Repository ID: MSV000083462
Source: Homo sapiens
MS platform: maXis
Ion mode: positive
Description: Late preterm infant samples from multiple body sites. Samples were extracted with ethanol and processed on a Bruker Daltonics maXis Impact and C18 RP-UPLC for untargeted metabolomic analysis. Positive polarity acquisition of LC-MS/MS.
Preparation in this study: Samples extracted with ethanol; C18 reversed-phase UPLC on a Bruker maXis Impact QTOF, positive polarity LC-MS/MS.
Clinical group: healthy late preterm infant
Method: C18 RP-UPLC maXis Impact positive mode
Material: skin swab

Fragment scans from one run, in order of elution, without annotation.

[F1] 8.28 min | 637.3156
{"peakList": [[147.119, 977], [239.050, 406], [295.115, 247], [337.030, 2961], [338.031, 388], [393.093, 3799], [394.097, 795], [469.126, 609], [525.189, 3523], [526.191, 883], [581.253, 10000], [582.257, 3120], [583.259, 549], [637.317, 3381]]}

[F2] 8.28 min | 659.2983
{"peakList": [[189.166, 145], [503.306, 151], [582.262, 203], [601.316, 301], [643.476, 182], [657.459, 1175], [659.299, 10000]]}

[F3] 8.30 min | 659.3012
{"peakList": [[89.060, 430], [136.062, 322], [601.322, 725], [656.443, 341], [657.465, 1783], [659.299, 10000]]}

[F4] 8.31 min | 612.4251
{"peakList": [[125.001, 191], [265.124, 223], [269.136, 237], [283.255, 186], [315.107, 193], [608.881, 555], [609.396, 1171], [609.910, 216], [610.356, 280], [610.402, 211], [612.425, 10000]]}

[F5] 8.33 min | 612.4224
{"peakList": [[124.999, 160], [133.089, 196], [179.070, 198], [180.994, 175], [209.058, 280], [233.181, 149], [265.126, 265], [269.139, 347], [275.032, 257], [283.269, 331], [287.106, 232], [315.098, 238], [317.180, 301], [367.119, 149], [371.239, 158], [402.300, 160], [411.148, 187], [445.330, 173], [553.270, 154], [561.239, 200], [608.882, 488], [609.343, 770], [609.380, 928], [609.416, 718], [609.854, 154], [609.914, 356], [610.342, 328], [610.420, 154], [612.423, 10000]]}

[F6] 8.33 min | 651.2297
{"peakList": [[337.110, 10000], [338.114, 2217], [339.113, 243], [581.251, 337], [647.477, 675], [648.486, 1453], [649.488, 476]]}

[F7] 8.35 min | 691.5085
{"peakList": [[125.003, 388], [337.111, 399], [688.469, 417], [689.376, 1127], [689.504, 401], [691.506, 10000]]}

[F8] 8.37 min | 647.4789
{"peakList": [[337.110, 10000], [338.110, 889], [644.412, 776], [645.408, 349], [647.482, 9048]]}

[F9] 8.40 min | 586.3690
{"peakList": [[115.076, 398], [117.095, 490], [265.127, 468], [323.090, 1171], [357.269, 472], [367.120, 787], [379.216, 485], [401.297, 1001], [402.291, 393], [411.145, 861], [445.321, 817], [446.325, 787], [471.337, 345], [489.348, 957], [508.285, 337], [515.369, 459], [525.282, 341], [533.377, 371], [558.029, 498], [577.401, 437], [582.888, 337], [583.398, 1504], [583.902, 669], [584.405, 992], [586.366, 10000]]}

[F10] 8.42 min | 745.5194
{"peakList": [[133.090, 117], [310.287, 68], [731.518, 140], [742.465, 95], [743.355, 79], [743.412, 103], [743.483, 149], [743.934, 75], [745.518, 10000]]}

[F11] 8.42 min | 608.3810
{"peakList": [[115.079, 332], [125.001, 428], [133.088, 502], [169.028, 316], [177.118, 258], [186.124, 292], [309.283, 265], [323.091, 258], [367.115, 960], [371.242, 258], [383.287, 363], [401.293, 424], [411.143, 550], [417.248, 550], [445.318, 509], [455.164, 258], [471.330, 505], [489.342, 716], [490.352, 380], [499.195, 285], [507.282, 363], [533.379, 875], [551.320, 265], [559.387, 546], [577.400, 448], [595.329, 265], [603.427, 353], [605.349, 275], [605.418, 1329], [605.916, 346], [606.412, 801], [608.380, 10000]]}

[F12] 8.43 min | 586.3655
{"peakList": [[115.078, 270], [169.028, 466], [177.119, 452], [209.060, 546], [265.123, 273], [323.088, 364], [339.256, 326], [357.270, 382], [367.119, 967], [375.209, 284], [401.295, 721], [411.146, 665], [445.320, 483], [446.316, 277], [489.349, 802], [499.196, 473], [515.368, 385], [525.285, 280], [533.374, 840], [543.228, 455], [558.024, 364], [559.387, 382], [577.396, 637], [578.407, 403], [583.396, 2021], [583.909, 305], [584.395, 1324], [586.367, 10000]]}

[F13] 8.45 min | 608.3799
{"peakList": [[125.002, 727], [267.159, 347], [309.279, 710], [323.086, 652], [367.116, 1028], [401.296, 602], [411.140, 706], [427.305, 443], [445.321, 501], [455.175, 414], [489.340, 823], [499.196, 451], [507.274, 501], [515.359, 564], [533.372, 961], [534.384, 372], [577.408, 848], [578.388, 338], [587.255, 359], [605.411, 1852], [605.453, 790], [605.916, 456], [606.411, 786], [606.464, 318], [608.378, 10000]]}

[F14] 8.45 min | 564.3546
{"peakList": [[89.063, 634], [101.061, 423], [125.000, 311], [133.088, 319], [165.091, 552], [207.103, 415], [207.138, 2651], [251.128, 972], [267.133, 308], [267.161, 530], [269.139, 352], [323.095, 1035], [337.240, 311], [357.269, 534], [367.121, 812], [401.295, 808], [411.147, 715], [419.228, 308], [427.314, 297], [445.323, 1086], [455.176, 289], [489.345, 504], [490.350, 323], [507.276, 289], [533.377, 597], [543.230, 515], [559.395, 382], [561.386, 808], [561.427, 827], [561.864, 315], [562.388, 415], [564.352, 10000]]}

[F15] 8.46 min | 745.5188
{"peakList": [[169.029, 219], [731.525, 285], [742.472, 312], [743.423, 258], [743.499, 339], [745.518, 10000]]}

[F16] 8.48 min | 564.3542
{"peakList": [[89.060, 381], [101.061, 587], [125.000, 565], [165.087, 936], [207.102, 1026], [207.139, 4790], [208.143, 771], [249.150, 542], [251.129, 1003], [267.160, 986], [309.286, 1174], [310.282, 471], [323.090, 1152], [357.270, 623], [367.120, 753], [368.358, 802], [401.295, 923], [411.152, 712], [419.228, 417], [427.308, 712], [445.316, 1223], [446.318, 372], [471.335, 372], [489.348, 968], [507.277, 565], [533.375, 726], [534.380, 461], [543.233, 506], [559.392, 712], [561.311, 358], [561.388, 1376], [561.432, 779], [561.893, 847], [562.381, 618], [564.353, 10000]]}

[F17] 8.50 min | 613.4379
{"peakList": [[133.091, 65], [169.033, 73], [319.191, 78], [459.266, 66], [465.328, 70], [609.888, 125], [610.349, 77], [610.688, 71], [611.414, 1970], [611.915, 1384], [613.438, 10000]]}

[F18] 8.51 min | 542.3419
{"peakList": [[133.087, 1315], [177.114, 514], [309.283, 1228], [323.092, 1368], [357.264, 521], [367.114, 1082], [401.293, 1276], [411.147, 527], [419.231, 547], [445.318, 627], [489.352, 1869], [533.376, 1288], [534.373, 567], [539.371, 1782], [539.399, 1669], [540.361, 754], [542.339, 10000]]}

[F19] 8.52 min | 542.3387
{"peakList": [[87.048, 638], [125.005, 867], [169.032, 533], [309.287, 712], [323.094, 1053], [337.115, 520], [367.120, 830], [393.214, 576], [411.146, 867], [445.324, 948], [471.348, 514], [489.353, 1871], [499.202, 756], [515.358, 520], [533.373, 737], [534.378, 793], [539.380, 1171], [539.870, 750], [540.374, 973], [540.410, 731], [542.337, 10000]]}

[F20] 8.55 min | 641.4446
{"peakList": [[175.133, 104], [325.204, 356], [326.206, 155], [337.113, 438], [447.299, 134], [638.387, 212], [638.448, 161], [639.410, 343], [639.459, 262], [639.887, 119], [641.443, 10000]]}

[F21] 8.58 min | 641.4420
{"peakList": [[117.094, 78], [325.202, 349], [337.113, 165], [447.294, 118], [503.321, 84], [638.370, 79], [638.414, 99], [638.879, 95], [639.400, 393], [639.472, 160], [639.885, 116], [641.444, 10000]]}

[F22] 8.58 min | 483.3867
{"peakList": [[123.120, 473], [189.118, 410], [480.549, 428], [481.360, 4141], [481.559, 360], [483.388, 10000]]}

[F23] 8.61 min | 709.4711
{"peakList": [[323.092, 988], [337.110, 306], [339.260, 207], [357.268, 257], [365.142, 5327], [366.145, 925], [367.123, 630], [401.288, 1037], [402.298, 319], [445.320, 1382], [463.246, 251], [489.348, 218], [507.274, 280], [706.410, 231], [706.453, 280], [707.420, 1426], [707.924, 695], [709.472, 10000]]}

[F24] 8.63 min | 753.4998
{"peakList": [[323.092, 399], [367.116, 828], [368.127, 140], [383.280, 217], [384.285, 158], [401.293, 377], [411.144, 182], [445.319, 815], [446.320, 173], [489.349, 439], [507.275, 256], [508.282, 154], [551.296, 228], [750.461, 193], [750.548, 145], [751.461, 377], [751.539, 476], [751.940, 234], [753.501, 10000]]}

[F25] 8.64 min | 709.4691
{"peakList": [[323.091, 927], [324.092, 199], [337.108, 259], [339.260, 406], [357.268, 195], [365.140, 4050], [366.142, 828], [367.112, 601], [383.279, 183], [401.292, 1635], [402.303, 310], [419.228, 174], [445.320, 1060], [447.330, 179], [463.248, 236], [481.266, 245], [507.275, 183], [621.416, 241], [689.486, 199], [706.395, 264], [706.446, 255], [706.505, 209], [707.411, 966], [707.497, 862], [707.926, 557], [709.471, 10000]]}

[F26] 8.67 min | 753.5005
{"peakList": [[323.093, 508], [339.258, 131], [357.266, 134], [358.261, 139], [367.118, 620], [368.121, 177], [375.199, 128], [383.272, 238], [401.293, 565], [411.151, 139], [427.314, 131], [445.321, 788], [446.325, 195], [489.347, 169], [507.275, 431], [749.952, 147], [750.544, 179], [751.340, 125], [751.412, 143], [751.526, 659], [751.947, 157], [753.499, 10000]]}

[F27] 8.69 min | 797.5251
{"peakList": [[184.075, 738], [279.068, 121], [323.091, 651], [339.253, 130], [367.116, 451], [383.285, 122], [393.211, 122], [401.295, 455], [411.148, 189], [419.222, 113], [437.228, 134], [445.318, 496], [446.323, 170], [489.344, 534], [507.283, 224], [533.375, 178], [710.490, 106], [780.571, 103], [794.595, 134], [795.478, 114], [795.553, 518], [797.525, 10000]]}

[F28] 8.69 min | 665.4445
{"peakList": [[136.063, 280], [313.238, 202], [323.088, 969], [325.200, 278], [337.101, 305], [339.254, 282], [357.264, 597], [365.143, 319], [401.292, 1390], [402.297, 271], [419.215, 197], [445.323, 259], [463.244, 248], [525.292, 174], [662.419, 289], [662.480, 333], [663.393, 1210], [663.473, 2018], [663.896, 677], [665.444, 10000]]}

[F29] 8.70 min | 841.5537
{"peakList": [[279.070, 166], [323.091, 352], [324.092, 202], [337.109, 147], [365.136, 143], [367.121, 384], [401.277, 146], [402.295, 130], [411.146, 331], [445.321, 352], [489.342, 326], [507.271, 158], [595.332, 136], [839.582, 414], [841.551, 10000]]}

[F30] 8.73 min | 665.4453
{"peakList": [[146.984, 276], [279.062, 259], [295.228, 535], [313.243, 291], [323.094, 720], [324.094, 306], [337.110, 266], [339.253, 365], [357.263, 735], [401.293, 1366], [402.298, 311], [445.318, 301], [481.265, 370], [525.280, 212], [621.435, 190], [662.452, 195], [663.393, 930], [663.469, 1477], [663.889, 414], [665.444, 10000]]}

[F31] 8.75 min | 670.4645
{"peakList": [[117.094, 139], [175.136, 144], [337.108, 157], [365.134, 151], [447.298, 164], [505.342, 111], [667.460, 606], [667.516, 961], [668.433, 207], [668.525, 539], [670.463, 10000]]}

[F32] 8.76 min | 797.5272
{"peakList": [[184.075, 704], [295.227, 161], [323.090, 323], [339.256, 145], [357.270, 188], [367.116, 514], [383.253, 110], [401.295, 545], [402.298, 213], [411.141, 220], [445.324, 625], [446.321, 137], [489.343, 309], [490.360, 119], [507.272, 161], [569.304, 133], [780.566, 185], [793.492, 141], [794.519, 137], [794.562, 135], [795.453, 154], [795.557, 584], [797.527, 10000]]}

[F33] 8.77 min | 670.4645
{"peakList": [[117.093, 175], [175.141, 99], [337.108, 78], [365.143, 101], [389.257, 66], [407.211, 70], [505.335, 76], [563.387, 80], [621.428, 112], [666.443, 76], [667.454, 501], [667.519, 550], [667.890, 76], [668.413, 123], [668.463, 146], [668.529, 296], [670.466, 10000]]}

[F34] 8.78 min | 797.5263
{"peakList": [[184.076, 546], [323.092, 632], [337.109, 195], [338.107, 139], [339.254, 115], [357.270, 178], [367.115, 603], [401.294, 407], [411.152, 210], [445.319, 457], [489.352, 277], [507.274, 127], [780.559, 195], [795.557, 621], [795.992, 193], [797.525, 10000]]}

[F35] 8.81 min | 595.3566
{"peakList": [[133.093, 898], [367.116, 467], [465.217, 654], [519.262, 410], [537.275, 514], [539.291, 1884], [540.296, 508], [592.413, 757], [593.341, 4150], [593.368, 3555], [595.353, 10000]]}

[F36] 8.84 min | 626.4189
{"peakList": [[478.997, 242], [540.013, 255], [541.015, 948], [542.018, 213], [559.030, 263], [622.040, 242], [623.040, 10000], [623.380, 267], [623.426, 414], [624.042, 2649], [626.417, 1329]]}

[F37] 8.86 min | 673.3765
{"peakList": [[337.108, 289], [365.140, 222], [407.209, 917], [487.184, 211], [617.306, 257], [669.449, 327], [669.958, 2230], [670.464, 10000], [670.967, 7983], [671.467, 3469], [673.377, 2010]]}

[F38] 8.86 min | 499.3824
{"peakList": [[382.267, 309], [459.330, 2257], [460.335, 570], [496.575, 313], [497.331, 412], [497.374, 1018], [499.383, 10000]]}

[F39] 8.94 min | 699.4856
{"peakList": [[117.092, 106], [133.088, 111], [175.136, 107], [311.303, 220], [337.112, 207], [621.427, 107], [696.461, 122], [697.468, 133], [699.484, 10000]]}

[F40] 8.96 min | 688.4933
{"peakList": [[99.084, 2096], [115.078, 1189], [117.093, 10000], [133.086, 1388], [141.167, 1926], [157.124, 1260], [175.136, 7690], [186.127, 1869], [231.066, 1444], [233.179, 2068], [255.161, 1869], [313.200, 2548], [331.215, 2251], [337.108, 1331], [371.242, 1855], [389.254, 7078], [390.263, 1699], [429.296, 1133], [447.295, 7379], [448.303, 2309], [487.326, 1345], [505.342, 6104], [506.348, 1175], [561.361, 2492], [563.385, 3853], [564.388, 1458], [619.412, 1516], [621.430, 3654], [622.432, 1770], [679.471, 4291], [680.465, 1373], [685.501, 2960], [686.484, 3427], [686.956, 1799]]}
